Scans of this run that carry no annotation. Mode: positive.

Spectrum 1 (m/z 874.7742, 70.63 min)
peak_mz  norm. int.
287.3532  5
288.2373  6
551.6349  32
552.5499  87
553.5070  69
575.5057  49
577.5728  5
599.5566  5
600.4973  22
601.5254  31
602.2125  4
603.5471  23
745.8790  3
839.8008  5
856.7069  3
857.7610  100

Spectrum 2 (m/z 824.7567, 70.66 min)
peak_mz  norm. int.
424.5069  3
523.5865  12
524.5475  43
525.5972  24
549.5915  29
550.5404  66
551.4879  100
552.5536  57
553.5322  72
565.5439  3
577.6138  4
578.6180  15
579.5770  28
644.7317  13
662.7878  8
683.7319  3
806.6815  9
807.7360  38

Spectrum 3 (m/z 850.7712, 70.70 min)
peak_mz  norm. int.
381.2229  4
451.5196  5
465.4946  7
521.6177  8
549.6198  22
550.5592  89
551.5441  100
552.6927  43
553.5388  44
571.4760  5
575.5796  20
576.5985  69
577.5975  97
578.6201  64
579.5706  96
604.7450  6
605.6204  12
763.8314  8
815.8571  4
828.4725  4
833.1852  14
833.9388  69

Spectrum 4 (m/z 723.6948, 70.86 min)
peak_mz  norm. int.
185.0966  6
269.1630  6
299.0834  6
364.2567  42
458.3470  6
578.5051  5
580.4590  7
599.5532  44
600.6595  13
603.4832  6
625.6085  28
647.5784  14
663.5588  21
664.5254  7
665.5756  8
678.6675  9
679.5485  14
681.5774  74
687.6702  8
705.5269  59
706.6217  100
707.5262  6

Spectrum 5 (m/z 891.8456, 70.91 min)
peak_mz  norm. int.
386.4224  1
395.3442  1
521.6648  3
571.6960  1
587.6256  8
592.5374  3
607.5621  3
608.8214  1
635.8173  1
639.4526  3
643.6111  1
652.7585  1
750.4801  3
751.6953  2
771.5051  3
833.6654  3
851.9681  2
856.0808  3
864.8857  1
873.8043  4
879.3837  2
891.8585  100

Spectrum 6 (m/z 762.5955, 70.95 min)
peak_mz  norm. int.
183.9757  100
185.0134  7
186.0618  3

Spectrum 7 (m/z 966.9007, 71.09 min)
peak_mz  norm. int.
419.4417  10
448.1045  10
476.3558  11
500.5255  12
543.4391  12
655.7562  12
682.7560  17
684.3201  23
686.6386  9
709.5610  15
710.5765  17
782.9062  15
879.3358  11
883.3699  13
887.8016  17
894.1328  9
910.0897  9
926.0619  11
947.9795  54
948.9010  100
949.8910  29
958.7178  23

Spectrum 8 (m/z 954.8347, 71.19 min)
peak_mz  norm. int.
351.1965  18
604.5022  7
605.6634  17
606.7100  13
607.6154  30
608.6233  35
609.5835  20
625.6570  3
627.5317  100
645.4896  33
649.5118  6
651.6127  8
653.6437  4
654.6183  19
655.5796  14
671.6260  67
673.5435  48
699.5575  16
919.7960  8
936.7738  29
937.8495  67

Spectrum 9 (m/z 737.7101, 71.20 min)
peak_mz  norm. int.
184.0731  100
185.0767  37
186.0774  27

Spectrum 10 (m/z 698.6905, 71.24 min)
peak_mz  norm. int.
283.1656  57
284.3265  78
285.3363  20
297.1733  16
298.2466  22
311.2872  58
313.2769  28
396.4109  22
397.4331  15
410.4103  17
411.4501  25
423.4803  21
424.4544  97
425.4112  100
438.4464  33
439.4721  20
452.4259  95
453.4805  95
466.5608  16
600.5615  17
680.7049  26
681.6552  64

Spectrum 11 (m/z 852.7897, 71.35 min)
peak_mz  norm. int.
551.5750  22
552.5524  63
553.5385  66
577.5754  22
578.5741  87
579.5570  100
580.4922  3
835.8082  22

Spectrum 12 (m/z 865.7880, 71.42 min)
peak_mz  norm. int.
287.1969  32
289.2075  57
341.2126  18
459.4167  39
525.8452  46
553.7101  9
631.5355  60
823.5007  29
847.6107  100
854.2312  12

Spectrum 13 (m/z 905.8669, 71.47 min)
peak_mz  norm. int.
327.2699  7
579.4198  11
580.5804  5
599.5268  5
601.6363  86
602.5856  25
604.5951  8
605.6544  24
606.5631  18
621.5190  100
622.5054  43
649.5269  98
650.5746  34
888.7750  11

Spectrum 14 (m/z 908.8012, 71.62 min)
peak_mz  norm. int.
597.5029  7
599.5449  10
600.4801  19
601.5430  4
602.5521  6
603.6648  7
604.5223  8
605.5438  4
623.5613  23
624.4778  17
625.5603  100
626.5669  98
627.6974  44
628.5796  15
629.6462  5
651.6282  16
652.6620  12
653.5892  5
890.7153  3
892.0205  9

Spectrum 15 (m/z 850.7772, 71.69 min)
peak_mz  norm. int.
549.5641  12
551.5306  90
577.5466  100
579.5955  23
833.2985  6
833.9227  12

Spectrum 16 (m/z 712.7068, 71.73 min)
peak_mz  norm. int.
269.2574  27
270.2842  18
284.2224  11
297.3065  26
298.2409  30
299.3715  11
326.3437  14
424.4058  16
425.4421  16
451.5298  11
452.5437  49
453.5203  54
467.5252  11
479.5224  16
480.5604  37
481.5272  58
494.6784  16
495.4756  20
509.3226  11
655.5159  11
695.4983  100
696.6794  14

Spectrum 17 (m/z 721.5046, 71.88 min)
peak_mz  norm. int.
184.0603  46
323.2648  16
351.3998  21
353.3652  21
362.4446  12
366.3934  24
407.3082  12
457.4454  12
538.6295  16
580.6483  58
595.3915  17
596.4991  13
623.6428  14
661.7719  29
662.6418  11
679.5204  14
686.5377  12
700.6169  17
703.6593  82
704.6396  61
705.5745  100
713.2587  11

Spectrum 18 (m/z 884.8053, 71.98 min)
peak_mz  norm. int.
95.0854  1
109.1011  1
405.3385  1
431.3493  1
459.3796  1
577.5162  1
578.5219  1
580.5327  1
600.4998  1
602.5210  1
605.5422  1
606.5517  1
628.5389  1
743.4349  1
797.5131  1
884.8109  100

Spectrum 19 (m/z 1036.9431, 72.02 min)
peak_mz  norm. int.
423.5003  48
451.4109  74
595.5854  45
609.6264  31
623.5548  100
637.5729  47
651.5753  58
679.6526  23
707.7456  30
721.6791  22
735.8116  28
763.6887  47
777.7920  37
791.7852  36
805.9275  40
819.8414  50
833.8654  58
847.8661  36
861.8177  36
875.8182  35
1018.1656  28
1019.1527  91

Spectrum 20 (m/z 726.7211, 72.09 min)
peak_mz  norm. int.
95.0854  26
97.0777  20
106.8523  21
264.2682  80
283.2613  38
284.2659  55
298.2830  24
311.2951  50
312.2976  68
313.2989  36
339.3003  18
340.3244  37
362.2749  32
363.2883  100
404.7273  22
424.4196  44
452.4518  79
453.4623  36
467.4748  26
481.4859  58
482.2991  21

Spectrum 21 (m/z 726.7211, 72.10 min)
peak_mz  norm. int.
283.3210  43
284.2270  51
285.2488  21
311.2688  55
312.2796  73
313.3093  33
339.3537  25
340.3746  47
341.3105  26
423.4310  33
424.4190  50
425.4684  48
452.4657  100
466.5190  37
467.5720  29
479.5262  24
480.5269  95
481.4998  100
495.5471  22
708.6736  45
709.5854  34
726.7236  60

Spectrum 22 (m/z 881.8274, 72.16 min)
peak_mz  norm. int.
552.6503  7
553.5564  8
554.5496  6
577.6140  9
578.5490  36
579.5891  74
580.6023  100
581.5669  87
582.5746  64
605.6882  4
606.6012  22
607.5621  50
608.5743  44
863.8823  6
864.8467  27

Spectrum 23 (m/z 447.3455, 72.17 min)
peak_mz  norm. int.
141.1311  50
178.0300  3
265.2555  4
288.9957  100
290.2816  5
307.2841  17
308.1359  6
380.4342  5
387.1873  4
387.8033  5
402.2413  7
429.4171  50
430.4103  25
431.3117  8

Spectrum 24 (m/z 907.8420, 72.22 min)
peak_mz  norm. int.
423.4673  5
452.3461  4
479.5194  5
494.5240  4
522.5945  4
577.5021  10
578.5996  22
579.6896  23
580.6684  20
581.6838  13
582.6675  6
604.5284  24
605.6284  47
606.6380  73
607.6827  89
608.6157  100
609.4087  6
632.7214  8
633.7056  30
634.6638  21
889.8823  7
890.8127  40

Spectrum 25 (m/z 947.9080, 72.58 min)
peak_mz  norm. int.
443.3242  4
451.5056  21
479.2641  4
539.3914  6
551.6246  22
602.8386  6
692.7910  3
695.7773  4
725.7830  4
735.4391  4
741.4600  3
762.9036  5
846.8665  3
860.6323  4
887.8291  5
903.7520  4
909.9137  4
912.0842  8
929.8113  19
930.7955  23
933.6194  3
947.9175  100

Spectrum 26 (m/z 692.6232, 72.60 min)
peak_mz  norm. int.
212.9858  20
278.2775  51
339.2412  34
371.2080  17
413.3018  34
455.3397  22
468.5038  22
483.4421  21
493.1682  34
505.4980  27
528.6420  26
548.7363  30
579.4997  19
607.6203  34
617.5071  28
622.4611  17
633.3900  84
657.6879  38
661.4575  19
674.9441  22
675.9575  100
676.6688  21

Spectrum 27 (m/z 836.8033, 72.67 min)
peak_mz  norm. int.
115.0296  4
138.8954  5
147.0040  4
184.0728  100
185.0763  10
286.7324  4
323.8764  5
371.2543  5
375.3142  4
393.6868  4
553.2465  5
635.9539  4
774.6779  4
774.7247  4
804.7958  4

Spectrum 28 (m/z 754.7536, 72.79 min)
peak_mz  norm. int.
311.2543  48
312.2771  75
339.3588  58
340.2918  86
341.2933  40
354.3546  30
367.4357  49
368.3545  63
369.3099  45
396.3739  40
397.4465  29
424.4317  91
425.4435  53
451.4141  41
452.4196  94
453.4500  84
467.4529  30
479.5802  33
480.5039  100
481.4825  97
508.5740  30
509.5205  34

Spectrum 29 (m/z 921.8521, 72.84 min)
peak_mz  norm. int.
241.0633  15
311.2679  17
472.4828  22
524.3193  26
557.8539  15
592.6245  15
622.5385  20
636.8948  31
639.8109  19
663.7366  18
664.6694  23
665.7478  36
836.5699  38
838.6515  70
847.9811  22
861.5533  40
868.7887  22
878.3929  22
885.7748  41
903.7551  100
904.8910  54
919.5225  16

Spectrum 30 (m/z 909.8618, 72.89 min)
peak_mz  norm. int.
283.0042  9
442.5181  12
486.5163  30
549.5237  18
579.6006  15
606.6969  16
607.6451  8
609.7128  16
610.6355  10
625.5447  16
636.5615  9
637.6653  14
649.6912  23
654.5953  9
774.7341  12
797.9310  12
825.7928  12
847.9238  8
890.8254  15
891.9523  100
892.9962  76
893.8597  8

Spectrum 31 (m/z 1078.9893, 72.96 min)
peak_mz  norm. int.
479.7010  12
507.4639  30
551.6104  24
581.7577  15
637.3782  8
651.6029  14
665.6250  24
693.7692  38
707.6945  9
721.8851  9
792.0089  7
798.9994  15
861.7877  8
944.1715  17
1019.1346  25
1036.3104  7
1038.2277  7
1043.2258  15
1049.1571  20
1051.3115  10
1061.1951  100
1062.2181  28

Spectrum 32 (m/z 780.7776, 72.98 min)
peak_mz  norm. int.
354.3964  26
368.3825  14
370.2913  15
384.3866  22
413.2094  89
513.6050  17
529.5466  13
619.6851  23
635.3154  32
642.9292  27
666.7858  20
683.5006  32
695.3983  16
707.3065  17
709.5470  15
722.5692  72
725.9377  33
735.6819  16
738.7609  13
739.6786  17
763.8556  100
764.6342  41

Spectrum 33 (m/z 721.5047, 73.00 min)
peak_mz  norm. int.
284.3505  73
306.3247  39
377.8898  61
437.2282  30
439.3194  28
462.4079  96
483.4933  47
510.2184  35
523.3834  92
529.5867  50
546.7269  57
574.4597  69
579.3965  59
581.7966  62
659.2281  26
661.7164  81
663.5613  100
665.7854  81
680.7449  57
686.0741  67
693.5850  26
703.7678  61

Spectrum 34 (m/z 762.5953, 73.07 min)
peak_mz  norm. int.
184.0094  100
185.0676  8
744.7031  4
745.6416  4

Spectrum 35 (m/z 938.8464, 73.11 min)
peak_mz  norm. int.
293.3129  8
348.9261  10
570.8994  19
571.6856  15
593.7160  40
598.4099  13
609.8713  11
615.1315  8
625.6357  13
656.6202  8
716.8469  14
776.6304  7
805.6960  12
851.8019  14
854.4258  9
878.0031  11
878.7806  28
880.0394  22
897.1083  8
920.2725  38
920.9188  79
921.9010  100

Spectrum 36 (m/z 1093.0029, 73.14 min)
peak_mz  norm. int.
325.3555  17
367.4230  33
451.6907  16
479.7624  19
651.5493  16
679.7347  35
833.8918  22
896.2334  16
915.2861  15
962.5220  19
1020.2152  16
1028.4791  18
1032.8538  40
1033.4630  18
1048.2300  15
1051.0657  18
1056.8027  27
1064.1622  17
1065.0326  23
1074.0464  21
1075.1693  100
1076.3026  36

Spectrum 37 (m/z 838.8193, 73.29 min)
peak_mz  norm. int.
184.0105  38
551.6443  19
565.7064  30
651.6569  18
653.6857  100
655.6047  20
658.6562  46
697.5663  23
744.2460  18
753.8193  22
761.5504  30
778.7249  19
779.6012  65
780.6624  25
791.4954  14
795.1597  18
802.8994  17
805.6145  14
806.4269  15
808.3145  13
820.8606  73
821.8884  42

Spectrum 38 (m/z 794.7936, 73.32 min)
peak_mz  norm. int.
196.9738  27
264.2389  72
265.2520  64
374.2776  28
425.0785  29
475.5318  29
493.4604  32
521.4873  52
615.8434  100
617.7157  45
633.6444  40
652.6674  33
654.5031  30
663.7078  27
667.1342  28
693.6290  28
715.5118  42
724.0890  29
765.9385  62
770.1301  29
777.8412  57
779.0028  60

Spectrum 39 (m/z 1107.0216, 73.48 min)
peak_mz  norm. int.
312.3089  11
451.3598  20
604.6862  13
623.6625  9
642.4325  9
665.1734  20
693.7817  20
721.7166  23
778.6671  11
805.8555  19
823.5889  11
865.7565  13
889.8757  16
938.2153  9
983.2726  10
1013.3756  10
1033.0850  15
1047.9565  30
1063.0642  19
1068.9336  16
1089.1641  100
1090.1542  22

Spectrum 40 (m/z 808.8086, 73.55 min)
peak_mz  norm. int.
101.9801  3
121.0760  3
184.0729  100
185.0767  14
203.9363  3
214.8806  3
218.1836  3
264.2659  7
265.2745  5
276.2915  3
365.1116  4
391.4142  4
468.1605  3
514.1584  4
556.5270  4
585.7299  4
740.9528  4
752.5412  4

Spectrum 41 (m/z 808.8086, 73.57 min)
peak_mz  norm. int.
184.0803  65
185.0778  25
351.1129  13
399.2843  21
412.3471  22
421.2975  17
521.5181  16
557.2438  14
560.4769  24
579.6604  17
626.6096  21
629.6354  32
647.7582  24
711.6455  37
749.9225  34
750.6422  100
751.6343  52
766.9352  18
772.8219  21
791.8335  58
792.7747  16
802.4254  13

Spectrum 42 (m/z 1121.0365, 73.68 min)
peak_mz  norm. int.
386.3283  11
423.3659  17
466.0251  12
479.5636  22
514.1295  19
679.8361  12
749.9529  23
819.8894  10
979.3281  28
982.2396  18
1031.6262  16
1033.0400  13
1035.2134  17
1049.1167  12
1074.1429  16
1075.0171  26
1077.3647  16
1079.4310  11
1086.1055  13
1102.3202  17
1103.1108  100
1104.0841  37

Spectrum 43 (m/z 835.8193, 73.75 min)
peak_mz  norm. int.
184.0310  100
185.0091  9
381.0753  9
480.5031  10
486.9851  8
540.4367  8
578.3735  9
589.6476  10
615.2848  9
697.9078  15
701.2745  10
717.5300  10
725.2887  9
748.6658  25
761.8745  22
775.9005  20
776.7592  49
777.5339  11
791.0886  10
808.8605  10
817.7764  47
818.9043  47

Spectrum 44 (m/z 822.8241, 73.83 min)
peak_mz  norm. int.
308.0424  22
382.2820  18
438.3122  25
477.2689  14
487.2045  26
524.6495  15
568.4806  28
569.4572  18
574.1728  16
575.4841  16
724.5387  23
735.7949  22
749.8199  19
763.4917  34
765.7057  42
791.0781  16
795.0063  18
796.0884  22
797.0605  30
805.8152  100
806.7715  54
819.0116  19

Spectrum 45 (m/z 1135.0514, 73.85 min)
peak_mz  norm. int.
479.4334  21
507.6643  47
509.6525  16
710.8011  40
749.8550  20
768.5042  27
825.8478  19
848.8575  22
984.6963  29
1015.0579  22
1037.1915  18
1047.0015  79
1075.4517  40
1079.5763  65
1091.2748  31
1092.9640  29
1093.9634  53
1104.2039  55
1112.2498  51
1116.9464  100
1117.6217  86
1118.3765  38

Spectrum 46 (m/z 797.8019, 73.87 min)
peak_mz  norm. int.
414.1223  11
453.2899  9
478.4923  10
547.5065  9
616.0046  9
617.7584  78
635.7626  43
655.6194  15
656.5183  100
657.4634  20
709.7322  11
723.6013  20
725.2753  20
737.6456  17
753.7340  10
754.4775  12
755.5156  18
767.2811  30
769.0658  14
776.6598  27
779.7300  57
780.7540  48

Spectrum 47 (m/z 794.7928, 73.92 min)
peak_mz  norm. int.
264.2504  46
353.3876  22
418.1632  15
425.1761  15
451.7045  15
507.4780  12
535.6387  10
538.3738  17
600.9248  30
614.0040  14
614.6493  100
622.6468  11
631.6447  17
632.6688  49
653.6415  80
695.6196  13
716.5458  23
735.2712  32
741.9526  14
751.6268  43
777.0155  48
777.9556  32

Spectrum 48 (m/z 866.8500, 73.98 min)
peak_mz  norm. int.
184.1481  29
552.7817  16
554.4191  16
593.6575  20
599.9374  16
646.3732  15
652.6399  19
681.7637  21
683.4271  96
684.3156  41
686.8582  22
754.8285  22
764.5673  15
781.5858  18
782.5900  51
796.8590  20
807.0375  85
807.7087  93
811.0394  15
849.0052  100
849.9106  44
851.1219  19

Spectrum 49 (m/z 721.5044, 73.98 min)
peak_mz  norm. int.
124.9997  6
184.0730  100
185.0771  12
247.1746  5
309.2004  5
416.8262  4
422.1924  5
493.2528  5

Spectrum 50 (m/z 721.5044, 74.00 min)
peak_mz  norm. int.
172.0102  9
221.1426  21
457.1546  24
475.2260  10
480.4734  30
533.6110  39
536.4805  31
615.7053  38
636.3853  46
661.6257  31
685.3760  100
690.7357  7
692.6243  23
702.6394  81
704.1311  44
712.3046  25

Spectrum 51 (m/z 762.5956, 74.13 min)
peak_mz  norm. int.
183.9655  100
184.9853  5
744.7587  5
745.7209  7

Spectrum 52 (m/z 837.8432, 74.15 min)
peak_mz  norm. int.
184.1382  5
515.4769  4
555.6193  5
582.4194  5
612.2231  6
651.5416  17
652.6364  100
655.5417  4
657.7981  6
689.8074  5
696.4869  5
707.7411  7
715.8795  9
739.7189  12
750.4779  6
777.6024  8
778.5968  17
779.7113  8
801.4277  13
804.7351  4
807.9790  5
819.7396  22

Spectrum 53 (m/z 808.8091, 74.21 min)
peak_mz  norm. int.
184.0543  51
335.1060  13
339.3979  26
462.4712  10
500.3674  17
535.6527  26
586.7534  10
593.6385  14
625.5611  27
628.8165  33
638.5433  8
667.6421  11
688.7443  11
706.9623  10
712.3656  8
715.0441  15
749.6023  100
751.1309  12
764.8932  9
772.4270  8
790.5267  22
791.4448  22

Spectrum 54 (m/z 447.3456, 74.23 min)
peak_mz  norm. int.
141.0286  58
148.9854  6
289.1089  100
307.1741  27
429.4044  12
430.4905  3

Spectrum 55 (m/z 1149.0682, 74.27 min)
peak_mz  norm. int.
317.2592  20
366.1908  35
381.2177  26
445.1634  16
618.8966  25
735.8552  23
739.6970  23
791.9688  17
938.2058  30
1050.2264  24
1051.2445  17
1056.7032  35
1089.1954  100
1093.3522  29
1096.3547  15
1104.4038  14
1107.1038  37
1115.0748  33
1130.2882  24
1131.2933  75
1132.1615  31
1135.4779  32

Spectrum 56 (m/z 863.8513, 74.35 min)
peak_mz  norm. int.
219.2651  46
370.1254  28
424.4709  28
523.3414  38
563.9326  33
576.4718  32
656.6301  27
678.6088  38
681.5795  39
692.0483  31
720.4368  54
732.0198  35
737.9357  84
777.7699  50
789.5199  34
804.6549  32
821.9727  41
825.1758  54
827.0486  36
838.7817  44
845.6904  100
854.5277  69

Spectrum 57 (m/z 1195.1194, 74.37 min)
peak_mz  norm. int.
473.4289  31
662.9415  29
699.4655  14
731.6576  29
759.8242  26
783.7367  14
928.0681  15
1006.9329  20
1111.2477  33
1133.1862  14
1135.9960  24
1141.7438  22
1143.2334  29
1145.4773  20
1148.2052  22
1159.1879  22
1162.1958  22
1175.2411  17
1176.1384  24
1177.3575  100
1178.3518  28
1179.2513  22

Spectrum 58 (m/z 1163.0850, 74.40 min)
peak_mz  norm. int.
326.2606  7
545.5347  22
669.2860  17
749.6266  17
750.6598  12
777.8612  42
809.6957  15
824.8556  12
861.7997  13
940.4008  14
1033.8474  29
1039.0062  31
1066.6494  26
1102.9957  20
1106.3575  32
1110.1265  21
1113.2218  23
1120.0509  7
1121.2870  16
1144.8888  100
1145.8568  13
1146.5138  10

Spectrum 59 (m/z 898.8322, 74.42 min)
peak_mz  norm. int.
423.4089  19
441.2846  16
457.3514  30
479.5485  16
499.5576  14
508.5430  18
513.6528  48
541.6943  13
615.8025  18
713.5920  26
757.4529  100
758.5144  39
810.9880  18
813.6554  32
838.6582  22
840.7306  28
855.5670  62
856.9849  13
863.1481  19
880.8594  99
881.8042  60
882.4764  28

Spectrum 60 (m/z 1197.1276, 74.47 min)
peak_mz  norm. int.
309.2930  24
341.3325  32
668.5568  18
755.3967  34
760.6517  22
850.9313  42
851.8055  49
869.3779  24
873.6697  27
964.0293  31
969.9912  27
1035.1984  30
1137.6328  33
1139.0796  19
1141.1644  23
1143.7554  32
1149.4044  20
1150.2588  27
1162.1666  34
1167.2577  32
1179.2822  78
1180.0820  100

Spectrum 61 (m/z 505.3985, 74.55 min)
peak_mz  norm. int.
209.2176  5
289.2147  8
333.3608  7
364.4366  7
387.2774  12
403.1467  7
417.2619  8
429.3847  13
443.3455  5
445.2631  8
447.3538  8
451.5210  5
459.3187  8
461.1344  7
462.7584  14
469.4131  5
470.3562  5
473.2456  7
478.3197  20
487.4169  67
488.4154  18
505.4001  100

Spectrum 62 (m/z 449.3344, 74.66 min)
peak_mz  norm. int.
141.1418  26
277.2720  11
280.0614  7
281.3484  7
289.2993  13
290.2202  26
291.2722  27
307.9296  25
309.3824  10
323.1536  8
347.3092  12
363.2723  9
365.0672  10
373.4088  8
389.3452  23
390.4106  9
391.3204  16
403.9235  17
421.4997  8
431.3559  100
432.3459  38
433.0591  10

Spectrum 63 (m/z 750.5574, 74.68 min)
peak_mz  norm. int.
184.1037  7
361.3670  31
364.2885  52
365.3196  27
366.2262  15
385.1383  9
386.4000  8
390.3135  97
507.6000  9
532.6079  6
534.4358  7
562.5204  7
590.9623  9
591.6865  8
609.4973  100
665.4843  11
692.2119  8
705.6720  7
707.6207  40
731.7467  12
732.5970  68
733.4768  20

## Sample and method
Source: Mus musculus
Mass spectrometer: LTQ Orbitrap Velos
Preparation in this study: MPLEx chloroform/methanol extraction of homogenized cortex, lipid phase analysed by reversed-phase LC-MS/MS (C18 HSS T3 150 mm column), positive mode, LTQ Orbitrap Velos.
Strain: C57BL/6J
Treatment: wild-type West Nile virus
Time: 2 days
Material: brain cortex
Method: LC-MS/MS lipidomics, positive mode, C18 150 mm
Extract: MPLEx chloroform/methanol, lipid phase
Project: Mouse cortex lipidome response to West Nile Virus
